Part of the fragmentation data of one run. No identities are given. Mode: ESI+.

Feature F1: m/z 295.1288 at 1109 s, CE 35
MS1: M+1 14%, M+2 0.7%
166.1288 -> 100
120.0865 -> 20
278.1374 -> 7

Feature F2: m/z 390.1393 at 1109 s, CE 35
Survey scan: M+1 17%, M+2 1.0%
191.1636 -> 100
336.9482 -> 100
233.1088 -> 99
188.9971 -> 74
319.0399 -> 61
301.0240 -> 42
354.8885 -> 41
149.1305 -> 35
215.0502 -> 30
248.0735 -> 20

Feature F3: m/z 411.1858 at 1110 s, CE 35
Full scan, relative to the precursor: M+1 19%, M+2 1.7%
394.0215 -> 100
375.9030 -> 30
145.0526 -> 27
146.1227 -> 24
353.2488 -> 18
349.3014 -> 13
163.0910 -> 12
283.0876 -> 10
164.0771 -> 9
403.4348 -> 8

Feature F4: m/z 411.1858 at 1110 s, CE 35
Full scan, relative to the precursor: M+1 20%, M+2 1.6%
392.9405 -> 100
145.1143 -> 85
375.0407 -> 31
162.9828 -> 28
331.1752 -> 14
374.4278 -> 8
125.1695 -> 6
356.9752 -> 5
349.0597 -> 5
127.0718 -> 4

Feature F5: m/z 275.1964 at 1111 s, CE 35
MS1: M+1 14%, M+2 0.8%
100.0129 -> 100
229.2333 -> 21
170.1005 -> 17
231.1720 -> 15
84.9953 -> 3
86.1031 -> 3
102.0804 -> 2

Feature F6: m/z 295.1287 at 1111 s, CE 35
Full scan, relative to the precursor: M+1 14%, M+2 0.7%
166.1152 -> 100
120.0932 -> 20
278.2388 -> 7

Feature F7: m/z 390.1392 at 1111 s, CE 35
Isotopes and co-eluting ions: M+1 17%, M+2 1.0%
336.9764 -> 100
233.1187 -> 99
191.1555 -> 92
189.0993 -> 70
319.1229 -> 61
301.0347 -> 44
149.0536 -> 36
354.9602 -> 35
215.0254 -> 27
266.0405 -> 24

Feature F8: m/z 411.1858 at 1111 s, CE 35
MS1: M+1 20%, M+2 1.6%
353.2587 -> 100
283.2307 -> 73
394.0302 -> 73
402.8604 -> 28
325.2780 -> 25
145.0916 -> 24
376.0550 -> 20
349.3851 -> 9
163.1493 -> 9
164.1290 -> 7

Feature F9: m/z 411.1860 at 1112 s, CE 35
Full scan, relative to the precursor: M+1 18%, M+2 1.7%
393.0102 -> 100
145.0807 -> 85
374.9088 -> 45
163.1135 -> 34
392.3281 -> 15
331.2084 -> 13
353.1962 -> 10
283.2315 -> 6
125.1683 -> 6
127.0713 -> 6

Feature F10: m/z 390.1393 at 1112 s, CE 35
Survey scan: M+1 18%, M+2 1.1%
336.9855 -> 100
191.1060 -> 97
233.0914 -> 96
189.0522 -> 76
319.1580 -> 58
300.9719 -> 45
149.0299 -> 35
355.0951 -> 32
215.0591 -> 25
266.0060 -> 23

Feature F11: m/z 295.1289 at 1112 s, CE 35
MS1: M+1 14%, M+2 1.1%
166.0640 -> 100
120.0519 -> 21
278.1750 -> 8
277.1959 -> 3

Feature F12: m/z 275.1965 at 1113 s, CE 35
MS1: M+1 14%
100.0809 -> 100
229.2242 -> 26
170.1445 -> 19
231.0898 -> 17
86.0408 -> 4
84.9611 -> 3
102.0275 -> 2
258.2602 -> 2

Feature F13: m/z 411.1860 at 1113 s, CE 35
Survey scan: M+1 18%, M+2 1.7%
353.2962 -> 100
283.1534 -> 73
325.3058 -> 23
394.1243 -> 10
376.1582 -> 3
402.8438 -> 3
146.1308 -> 3
255.2567 -> 2

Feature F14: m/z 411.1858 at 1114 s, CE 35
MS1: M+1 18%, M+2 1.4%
393.0349 -> 100
145.1216 -> 84
353.2397 -> 59
283.2374 -> 47
375.0165 -> 41
163.1069 -> 29
392.3758 -> 18
331.1711 -> 12
325.3314 -> 12
125.1309 -> 7

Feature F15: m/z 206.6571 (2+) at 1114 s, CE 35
130.0412 -> 100
224.2609 -> 67
126.1112 -> 17
240.2017 -> 9
341.2460 -> 7
131.0320 -> 7
173.1894 -> 6
225.2614 -> 6
283.1402 -> 3
72.1990 -> 2

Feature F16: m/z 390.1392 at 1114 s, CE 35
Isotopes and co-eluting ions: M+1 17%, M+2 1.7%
233.1820 -> 100
336.9709 -> 95
191.0997 -> 94
189.0011 -> 72
319.1856 -> 51
301.0885 -> 39
149.0436 -> 36
354.9660 -> 35
215.0255 -> 27
265.9878 -> 24

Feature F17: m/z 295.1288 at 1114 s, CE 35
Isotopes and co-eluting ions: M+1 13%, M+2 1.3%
166.0886 -> 100
120.0597 -> 19
278.1130 -> 7
277.1467 -> 3

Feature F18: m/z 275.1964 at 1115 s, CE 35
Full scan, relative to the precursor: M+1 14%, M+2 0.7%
100.0159 -> 100
229.2079 -> 25
170.1372 -> 19
231.2611 -> 14
258.1264 -> 7
154.1583 -> 5
86.1236 -> 4
102.0512 -> 4
85.0756 -> 4
257.0936 -> 3

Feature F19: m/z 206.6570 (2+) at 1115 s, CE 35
130.0326 -> 100
224.2250 -> 74
126.1107 -> 19
131.1105 -> 10
225.2815 -> 9
240.2073 -> 9
341.2977 -> 8
173.2571 -> 7
72.1472 -> 2
283.1700 -> 2

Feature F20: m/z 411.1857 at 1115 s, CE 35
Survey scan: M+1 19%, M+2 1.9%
392.9599 -> 100
145.1455 -> 66
375.0997 -> 36
163.1234 -> 27
331.2345 -> 11
125.1205 -> 7
357.0833 -> 5
402.3132 -> 4
349.2156 -> 4
374.4195 -> 4

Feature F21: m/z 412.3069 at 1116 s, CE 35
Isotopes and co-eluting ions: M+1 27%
353.2280 -> 100
283.2015 -> 75
325.3394 -> 21
393.9369 -> 4

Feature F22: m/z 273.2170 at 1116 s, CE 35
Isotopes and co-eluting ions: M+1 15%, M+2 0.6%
186.0813 -> 100
168.1418 -> 53
118.0410 -> 43
116.1250 -> 27
214.2483 -> 23
114.1452 -> 9
255.2029 -> 9
98.1104 -> 7
263.8038 -> 4
144.0125 -> 3

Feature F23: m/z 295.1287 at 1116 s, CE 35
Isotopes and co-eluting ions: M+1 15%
166.0303 -> 100
120.0362 -> 21
278.1857 -> 7
277.1026 -> 3
193.1923 -> 3

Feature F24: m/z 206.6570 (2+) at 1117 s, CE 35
130.0784 -> 100
224.2150 -> 62
126.1718 -> 21
131.1266 -> 10
225.2463 -> 9
240.1576 -> 9
341.3341 -> 8
173.2708 -> 7
141.2882 -> 2
283.0720 -> 2

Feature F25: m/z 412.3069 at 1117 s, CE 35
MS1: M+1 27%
353.2475 -> 100
283.2001 -> 75
325.3483 -> 21
255.2794 -> 2

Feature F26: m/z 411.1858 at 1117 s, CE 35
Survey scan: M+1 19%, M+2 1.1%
392.9458 -> 100
145.0988 -> 67
375.0899 -> 30
163.1057 -> 29
331.1268 -> 12
374.4590 -> 9
392.2394 -> 8
356.9966 -> 7
125.0770 -> 5
248.9633 -> 5

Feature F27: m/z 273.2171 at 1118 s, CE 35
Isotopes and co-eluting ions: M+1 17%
186.1255 -> 100
168.1138 -> 50
227.2571 -> 34
118.0618 -> 31
116.0638 -> 22
214.0826 -> 14
114.1510 -> 12
97.9447 -> 10
255.0609 -> 8
196.0859 -> 4

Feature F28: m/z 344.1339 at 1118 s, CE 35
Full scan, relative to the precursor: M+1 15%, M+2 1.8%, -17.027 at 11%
165.0133 -> 100
147.1048 -> 63
308.9882 -> 17
180.1180 -> 11
182.0206 -> 9
326.9785 -> 3
308.0046 -> 2

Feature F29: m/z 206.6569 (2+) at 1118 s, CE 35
130.0119 -> 100
224.1710 -> 67
126.1022 -> 19
131.0644 -> 10
225.2431 -> 10
240.1893 -> 7
341.3477 -> 7
173.1908 -> 6
283.1743 -> 3

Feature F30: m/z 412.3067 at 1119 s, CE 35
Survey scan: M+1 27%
353.2216 -> 100
283.2267 -> 78
325.3015 -> 22

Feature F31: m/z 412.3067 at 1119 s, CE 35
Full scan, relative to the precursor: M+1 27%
354.3036 -> 100
284.2151 -> 61
283.2428 -> 30
353.3188 -> 25
326.2957 -> 20
325.4030 -> 6

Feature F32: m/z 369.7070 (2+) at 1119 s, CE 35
206.7196 -> 100
360.6674 -> 6

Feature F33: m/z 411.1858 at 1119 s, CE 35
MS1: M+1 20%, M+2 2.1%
401.9770 -> 100
393.0407 -> 84
365.1742 -> 36
375.2010 -> 27
327.2182 -> 23
296.1476 -> 23
367.4147 -> 16
376.3173 -> 14
352.1983 -> 14
402.9585 -> 13

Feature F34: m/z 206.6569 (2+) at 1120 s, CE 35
130.0084 -> 100
224.1976 -> 69
126.0923 -> 18
225.2087 -> 10
131.1243 -> 10
240.1753 -> 8
341.2962 -> 7
173.2273 -> 7
283.1724 -> 3

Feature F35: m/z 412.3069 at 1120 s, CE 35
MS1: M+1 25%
353.2552 -> 100
283.2080 -> 73
325.3542 -> 22
206.9551 -> 2

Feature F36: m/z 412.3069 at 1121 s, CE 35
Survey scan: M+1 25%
354.2383 -> 100
284.2188 -> 62
283.2448 -> 28
326.3141 -> 22
353.4063 -> 22
325.3230 -> 4

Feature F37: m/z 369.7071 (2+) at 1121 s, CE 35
206.6957 -> 100
360.6751 -> 11
309.1132 -> 6
361.3397 -> 3
346.7499 -> 2
301.3042 -> 2

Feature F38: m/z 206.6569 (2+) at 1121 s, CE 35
130.0686 -> 100
131.0226 -> 63
224.1755 -> 63
225.2171 -> 62
126.0966 -> 23
127.1005 -> 13
342.3428 -> 10
241.2540 -> 9
240.2084 -> 5
173.1565 -> 5

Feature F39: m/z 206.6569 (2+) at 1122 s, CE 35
130.0330 -> 100
224.2047 -> 70
126.0803 -> 20
131.1154 -> 11
225.2263 -> 9
240.2424 -> 8
173.1483 -> 7
341.3279 -> 5
283.0811 -> 3
72.0675 -> 2

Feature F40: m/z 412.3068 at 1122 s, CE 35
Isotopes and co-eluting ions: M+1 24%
353.2612 -> 100
283.1953 -> 78
325.3621 -> 21

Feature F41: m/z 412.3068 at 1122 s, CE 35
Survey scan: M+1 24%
354.3042 -> 100
284.1845 -> 62
283.1572 -> 30
326.2992 -> 21

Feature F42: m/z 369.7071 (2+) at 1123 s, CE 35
206.7176 -> 100
309.2079 -> 60
360.7679 -> 39
346.7314 -> 15
617.1490 -> 10
519.1727 -> 10
220.1621 -> 9
301.3035 -> 7
325.2884 -> 6
295.2659 -> 4

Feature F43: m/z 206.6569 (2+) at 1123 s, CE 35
130.0927 -> 100
131.1373 -> 61
224.2121 -> 56
225.2117 -> 56
126.0745 -> 19
241.2163 -> 10
342.2558 -> 9
127.0999 -> 8
173.2522 -> 6
240.2663 -> 5

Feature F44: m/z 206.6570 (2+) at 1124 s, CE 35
130.0826 -> 100
224.2144 -> 72
126.1450 -> 20
131.1145 -> 10
225.2731 -> 9
240.1733 -> 8
173.2633 -> 6
341.2514 -> 5
283.0894 -> 2

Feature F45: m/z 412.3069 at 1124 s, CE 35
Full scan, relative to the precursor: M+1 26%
353.2374 -> 100
283.2127 -> 76
325.2657 -> 22
206.7789 -> 4

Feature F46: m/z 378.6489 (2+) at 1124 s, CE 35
369.7162 -> 100
318.2747 -> 23
309.1951 -> 9
355.7929 -> 5
635.1488 -> 5
519.1853 -> 3
220.1975 -> 3
617.0917 -> 2

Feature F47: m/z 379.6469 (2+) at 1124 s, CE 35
370.4328 -> 100
318.3907 -> 26
309.4076 -> 10
371.2703 -> 6
356.5590 -> 5
635.0893 -> 3
220.1655 -> 2

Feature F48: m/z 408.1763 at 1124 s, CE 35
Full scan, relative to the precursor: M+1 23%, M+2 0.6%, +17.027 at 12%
269.1204 -> 100
389.8777 -> 18
251.2274 -> 4

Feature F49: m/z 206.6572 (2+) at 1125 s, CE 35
130.1071 -> 100
224.2042 -> 68
126.0665 -> 19
225.2865 -> 11
131.0496 -> 8
341.2572 -> 7
240.1805 -> 7
173.2564 -> 6
283.0998 -> 4
188.1515 -> 2

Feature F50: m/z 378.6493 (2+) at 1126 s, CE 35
369.7128 -> 100
318.2817 -> 23
309.2395 -> 10
635.1273 -> 4
355.7192 -> 4
364.6231 -> 3
617.1619 -> 3
519.1437 -> 3
220.1571 -> 2

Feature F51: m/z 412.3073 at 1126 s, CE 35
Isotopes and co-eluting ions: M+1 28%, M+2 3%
353.2095 -> 100
283.1627 -> 81
325.3730 -> 26

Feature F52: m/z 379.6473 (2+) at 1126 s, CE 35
370.4484 -> 100
318.4380 -> 25
309.4338 -> 10
371.2441 -> 8
635.1851 -> 4
356.7040 -> 3

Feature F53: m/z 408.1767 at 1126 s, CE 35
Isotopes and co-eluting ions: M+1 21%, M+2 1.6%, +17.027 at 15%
269.0966 -> 100
389.9188 -> 19
251.2038 -> 5
389.1280 -> 3

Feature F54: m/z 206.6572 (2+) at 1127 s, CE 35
130.0572 -> 100
224.2196 -> 70
126.0961 -> 21
131.0912 -> 11
225.1829 -> 9
240.1700 -> 8
341.3293 -> 7
173.1276 -> 7
283.1491 -> 3
72.1325 -> 2

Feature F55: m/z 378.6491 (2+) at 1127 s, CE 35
369.7156 -> 100
318.1906 -> 19
309.2549 -> 9
355.8148 -> 5
364.7492 -> 4
635.1888 -> 4
318.8412 -> 3
519.2643 -> 3
617.1232 -> 2
220.1829 -> 2

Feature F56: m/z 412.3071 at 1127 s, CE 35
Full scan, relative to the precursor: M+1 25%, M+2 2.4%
353.2602 -> 100
283.2046 -> 70
325.3498 -> 21

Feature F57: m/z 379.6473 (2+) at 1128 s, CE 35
370.4592 -> 100
318.3584 -> 26
309.4469 -> 10
371.2418 -> 8
356.7742 -> 3
635.0758 -> 3
365.8576 -> 3
319.3122 -> 3
220.1084 -> 2
347.5112 -> 2

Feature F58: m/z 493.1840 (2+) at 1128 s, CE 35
484.1977 -> 100
483.4031 -> 78
422.8828 -> 11
558.1161 -> 11
431.8016 -> 11
484.8744 -> 8
229.0917 -> 7
462.2306 -> 7
423.7763 -> 6
432.7139 -> 6

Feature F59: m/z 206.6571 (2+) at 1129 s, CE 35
130.0471 -> 100
224.2158 -> 69
126.1487 -> 17
131.0507 -> 10
225.2848 -> 9
240.2077 -> 8
173.2266 -> 7
341.2503 -> 6
188.1835 -> 3
72.0199 -> 2

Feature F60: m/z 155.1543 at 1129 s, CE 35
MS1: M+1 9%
73.0161 -> 100

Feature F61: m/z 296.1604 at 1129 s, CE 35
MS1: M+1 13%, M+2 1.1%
162.1230 -> 100
278.1731 -> 20
240.1117 -> 5
204.1540 -> 3
147.0973 -> 2

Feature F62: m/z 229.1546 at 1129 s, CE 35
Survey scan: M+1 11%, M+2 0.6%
212.1555 -> 100
100.0857 -> 49
183.1488 -> 8

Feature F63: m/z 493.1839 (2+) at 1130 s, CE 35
484.2889 -> 100
483.5358 -> 51
431.9315 -> 12
475.0889 -> 10
423.5905 -> 8
558.0661 -> 7
229.1673 -> 7
462.3368 -> 5
422.6236 -> 5
432.7632 -> 5

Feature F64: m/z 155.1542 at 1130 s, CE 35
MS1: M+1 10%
72.9965 -> 100
74.0210 -> 5

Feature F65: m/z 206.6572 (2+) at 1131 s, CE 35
130.0605 -> 100
224.2424 -> 72
126.2046 -> 16
240.2365 -> 7
225.2650 -> 7
341.2493 -> 7
173.2002 -> 7
131.0979 -> 6
283.1783 -> 4
72.0872 -> 2

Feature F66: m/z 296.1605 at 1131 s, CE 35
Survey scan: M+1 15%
162.1399 -> 100
278.1646 -> 18
204.2289 -> 3
147.1188 -> 2

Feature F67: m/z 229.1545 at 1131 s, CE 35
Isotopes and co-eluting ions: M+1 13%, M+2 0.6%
212.2300 -> 100
100.1494 -> 49
183.2547 -> 10

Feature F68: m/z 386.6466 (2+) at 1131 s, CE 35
377.7168 -> 100
363.6771 -> 4

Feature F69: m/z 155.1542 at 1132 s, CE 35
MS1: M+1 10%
73.0147 -> 100
74.1008 -> 4

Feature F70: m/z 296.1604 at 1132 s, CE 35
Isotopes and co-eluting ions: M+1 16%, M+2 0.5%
162.0866 -> 100
278.1792 -> 17
204.1547 -> 3

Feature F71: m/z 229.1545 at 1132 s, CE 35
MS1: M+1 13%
212.1230 -> 100
100.0725 -> 49
183.1425 -> 9

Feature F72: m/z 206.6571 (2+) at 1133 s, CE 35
130.0243 -> 100
224.2408 -> 79
126.1318 -> 14
240.2441 -> 9
131.0287 -> 8
173.2498 -> 8
225.2451 -> 7
341.3203 -> 7
283.1491 -> 3
72.0355 -> 2

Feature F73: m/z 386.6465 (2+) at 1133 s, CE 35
377.6498 -> 100
363.7429 -> 3

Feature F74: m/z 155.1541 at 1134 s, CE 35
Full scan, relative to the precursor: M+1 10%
73.0134 -> 100
74.0003 -> 4

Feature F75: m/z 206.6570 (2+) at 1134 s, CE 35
130.0458 -> 100
224.2248 -> 79
126.1107 -> 15
240.1984 -> 9
225.1627 -> 9
173.1754 -> 8
131.1466 -> 7
341.2523 -> 7
283.1001 -> 3
72.1335 -> 2

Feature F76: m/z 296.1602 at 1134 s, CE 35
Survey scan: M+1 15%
162.0981 -> 100
278.1739 -> 21
204.1971 -> 3
147.1263 -> 3

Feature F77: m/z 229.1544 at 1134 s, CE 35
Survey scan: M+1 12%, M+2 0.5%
212.1354 -> 100
100.0385 -> 51
183.2375 -> 8

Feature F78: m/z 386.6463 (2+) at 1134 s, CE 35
377.6841 -> 100
363.6533 -> 2

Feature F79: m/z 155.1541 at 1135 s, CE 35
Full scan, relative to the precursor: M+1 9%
73.0271 -> 100
74.1033 -> 3

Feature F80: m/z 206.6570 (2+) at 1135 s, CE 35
130.0137 -> 100
224.2240 -> 82
126.1056 -> 15
240.1716 -> 9
225.2274 -> 9
173.2432 -> 8
131.1142 -> 7
341.2938 -> 7
283.0862 -> 3

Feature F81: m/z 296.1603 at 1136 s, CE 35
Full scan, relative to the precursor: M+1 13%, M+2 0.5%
162.1544 -> 100
278.1406 -> 20
204.1441 -> 3
147.0307 -> 2

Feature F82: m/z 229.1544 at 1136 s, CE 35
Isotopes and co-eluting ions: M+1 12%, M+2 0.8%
212.0921 -> 100
100.0614 -> 50
183.1962 -> 10

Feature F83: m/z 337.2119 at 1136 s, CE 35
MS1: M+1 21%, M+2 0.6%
136.0609 -> 100
250.1257 -> 99
182.0630 -> 90
208.1713 -> 47
162.1105 -> 43
165.0876 -> 33
232.0634 -> 20
278.2811 -> 19
147.0850 -> 8
291.2175 -> 7

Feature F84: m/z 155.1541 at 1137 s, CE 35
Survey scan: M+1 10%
73.0220 -> 100
74.0207 -> 3

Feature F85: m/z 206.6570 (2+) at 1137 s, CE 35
130.0529 -> 100
224.2019 -> 81
126.0918 -> 14
240.2259 -> 9
173.1906 -> 9
341.2625 -> 8
225.2926 -> 8
131.1049 -> 6
283.1092 -> 2

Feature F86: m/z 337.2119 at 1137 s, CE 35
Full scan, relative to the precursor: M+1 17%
136.1592 -> 100
250.1219 -> 92
182.0864 -> 91
162.0494 -> 46
208.0666 -> 46
165.0211 -> 36
232.1989 -> 23
278.3158 -> 16
291.2531 -> 10
126.1547 -> 9

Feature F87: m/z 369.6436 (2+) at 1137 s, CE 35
360.7765 -> 100
301.3221 -> 57
346.8481 -> 17
292.2394 -> 11
555.3434 -> 9
287.2303 -> 8
468.1569 -> 8
331.1321 -> 8
164.1102 -> 7
271.2118 -> 5

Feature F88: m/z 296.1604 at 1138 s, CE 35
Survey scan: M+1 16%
162.1161 -> 100
278.1893 -> 22
147.0711 -> 2

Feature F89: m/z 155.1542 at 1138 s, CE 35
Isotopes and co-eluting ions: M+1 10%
73.0330 -> 100
74.0910 -> 4

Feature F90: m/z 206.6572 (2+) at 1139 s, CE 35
130.0629 -> 100
224.2418 -> 78
126.1090 -> 14
240.2293 -> 9
173.2081 -> 8
225.2682 -> 8
341.2657 -> 7
131.1250 -> 6
283.1342 -> 2

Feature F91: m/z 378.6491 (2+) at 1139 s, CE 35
369.7406 -> 100
318.2512 -> 5
309.1979 -> 3

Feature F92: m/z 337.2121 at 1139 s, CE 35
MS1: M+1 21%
182.1657 -> 100
136.1563 -> 96
250.0969 -> 82
208.1005 -> 48
164.9998 -> 38
162.0428 -> 37
278.1275 -> 19
232.1632 -> 18
291.3091 -> 9
126.1324 -> 8

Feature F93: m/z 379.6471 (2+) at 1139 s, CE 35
370.6999 -> 100
370.0616 -> 65
318.3242 -> 8
309.3429 -> 7
356.6375 -> 3
365.4234 -> 2

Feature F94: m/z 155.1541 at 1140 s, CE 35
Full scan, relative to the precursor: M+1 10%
72.9970 -> 100
74.0863 -> 4

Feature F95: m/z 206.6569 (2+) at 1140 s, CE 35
130.0658 -> 100
224.2267 -> 77
126.0877 -> 15
240.1671 -> 10
173.1926 -> 8
225.2792 -> 8
131.0759 -> 7
341.3694 -> 5

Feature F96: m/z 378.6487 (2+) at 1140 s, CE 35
369.7095 -> 100
318.1665 -> 5
309.2819 -> 4
364.6696 -> 2

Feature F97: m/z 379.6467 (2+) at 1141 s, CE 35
370.4426 -> 100
371.2426 -> 9
318.4156 -> 5
309.4175 -> 3

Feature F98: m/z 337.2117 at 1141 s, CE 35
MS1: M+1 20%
136.0524 -> 100
182.1089 -> 95
250.2149 -> 91
208.0748 -> 49
162.1102 -> 43
165.1185 -> 35
232.1426 -> 25
278.1336 -> 20
291.1232 -> 17
147.0851 -> 10

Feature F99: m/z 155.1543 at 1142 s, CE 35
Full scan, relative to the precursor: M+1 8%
73.0212 -> 100
74.0871 -> 4

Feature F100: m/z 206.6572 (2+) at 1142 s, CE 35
130.0415 -> 100
224.1938 -> 82
126.0590 -> 13
240.1523 -> 11
173.2341 -> 9
225.2407 -> 8
341.3109 -> 7
131.1230 -> 7
283.1375 -> 3

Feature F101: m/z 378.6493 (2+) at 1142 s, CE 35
369.7461 -> 100
318.2423 -> 6
309.2714 -> 4
364.8112 -> 3
355.7059 -> 2

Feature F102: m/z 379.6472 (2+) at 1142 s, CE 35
370.4148 -> 100
318.3289 -> 5
371.2380 -> 5
309.3701 -> 4
365.8053 -> 2

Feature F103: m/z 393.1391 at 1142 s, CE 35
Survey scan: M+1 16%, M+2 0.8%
356.9666 -> 100
374.8537 -> 98
346.8816 -> 55
331.2072 -> 33
329.0703 -> 30
333.1412 -> 7
231.0103 -> 7
127.0542 -> 6
253.1575 -> 4
339.1789 -> 4

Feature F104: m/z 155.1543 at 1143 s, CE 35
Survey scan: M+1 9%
73.0243 -> 100
74.0068 -> 4

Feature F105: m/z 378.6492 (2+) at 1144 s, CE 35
369.7610 -> 100
318.0771 -> 6
364.6233 -> 5
309.3318 -> 5
355.6453 -> 2

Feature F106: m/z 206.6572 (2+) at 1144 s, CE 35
130.0181 -> 100
224.2402 -> 77
126.1684 -> 15
240.1553 -> 10
173.1870 -> 9
341.2329 -> 8
225.2307 -> 8
131.0385 -> 7
283.1682 -> 4

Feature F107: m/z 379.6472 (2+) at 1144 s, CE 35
370.6321 -> 100
370.0265 -> 87
318.3572 -> 10
365.6842 -> 8
371.2565 -> 6
364.9799 -> 5
309.2607 -> 5
356.1788 -> 4
309.9427 -> 2

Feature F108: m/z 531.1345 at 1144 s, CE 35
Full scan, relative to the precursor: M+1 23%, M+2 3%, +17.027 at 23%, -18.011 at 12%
394.9073 -> 100
513.1102 -> 57
512.4647 -> 24
522.1102 -> 6
231.0569 -> 4
412.8552 -> 3
511.5483 -> 2

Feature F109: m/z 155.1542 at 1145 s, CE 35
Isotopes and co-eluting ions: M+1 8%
73.0093 -> 100
74.0979 -> 4

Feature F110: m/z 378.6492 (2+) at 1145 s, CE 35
369.7062 -> 100
364.7710 -> 18
318.0745 -> 7
309.2633 -> 6
355.6405 -> 4

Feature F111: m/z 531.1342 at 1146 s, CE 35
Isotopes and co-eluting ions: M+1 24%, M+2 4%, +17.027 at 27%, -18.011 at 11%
394.9108 -> 100
512.9609 -> 77
512.0472 -> 10
521.9551 -> 5
412.7261 -> 4
231.1296 -> 2

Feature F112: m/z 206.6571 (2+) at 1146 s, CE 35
130.0610 -> 100
224.1967 -> 80
126.0999 -> 15
240.1821 -> 10
173.2103 -> 9
341.2737 -> 8
131.1538 -> 7
225.2268 -> 6
188.0390 -> 3
72.1378 -> 2

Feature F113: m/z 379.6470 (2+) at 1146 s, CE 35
370.6556 -> 100
369.9267 -> 84
365.8141 -> 32
364.9172 -> 28
318.3065 -> 18
309.1683 -> 9
355.9463 -> 7
356.6565 -> 6
371.2756 -> 6
309.8120 -> 4

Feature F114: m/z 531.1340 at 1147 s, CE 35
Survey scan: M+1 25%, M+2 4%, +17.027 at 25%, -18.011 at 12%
394.8922 -> 100
512.9188 -> 73
511.8152 -> 8
412.8513 -> 3
411.9217 -> 2

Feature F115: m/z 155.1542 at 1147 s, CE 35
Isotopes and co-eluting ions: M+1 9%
73.0333 -> 100

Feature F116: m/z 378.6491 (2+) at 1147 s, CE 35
369.7211 -> 100
364.7696 -> 43
318.2659 -> 17
355.5766 -> 8
309.2184 -> 8
591.1107 -> 2
304.2033 -> 2

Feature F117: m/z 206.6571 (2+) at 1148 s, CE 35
130.0603 -> 100
224.1810 -> 77
126.0879 -> 15
240.1656 -> 9
225.1916 -> 8
173.1543 -> 7
131.0668 -> 7
341.2962 -> 6
188.0316 -> 5
283.2335 -> 2

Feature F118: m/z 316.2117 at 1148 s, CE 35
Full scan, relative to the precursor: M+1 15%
102.0604 -> 100
123.1102 -> 25
130.1289 -> 9
184.0845 -> 7
298.1002 -> 7
270.0869 -> 6
280.1900 -> 5
128.0652 -> 4
114.9854 -> 4
205.1631 -> 3

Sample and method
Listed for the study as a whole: Physcomitrium patens, blank sample
MS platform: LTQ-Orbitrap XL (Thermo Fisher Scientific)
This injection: tissue: gametophore; treatment: 34S treatment; organism: Physcomitrium patens
Study: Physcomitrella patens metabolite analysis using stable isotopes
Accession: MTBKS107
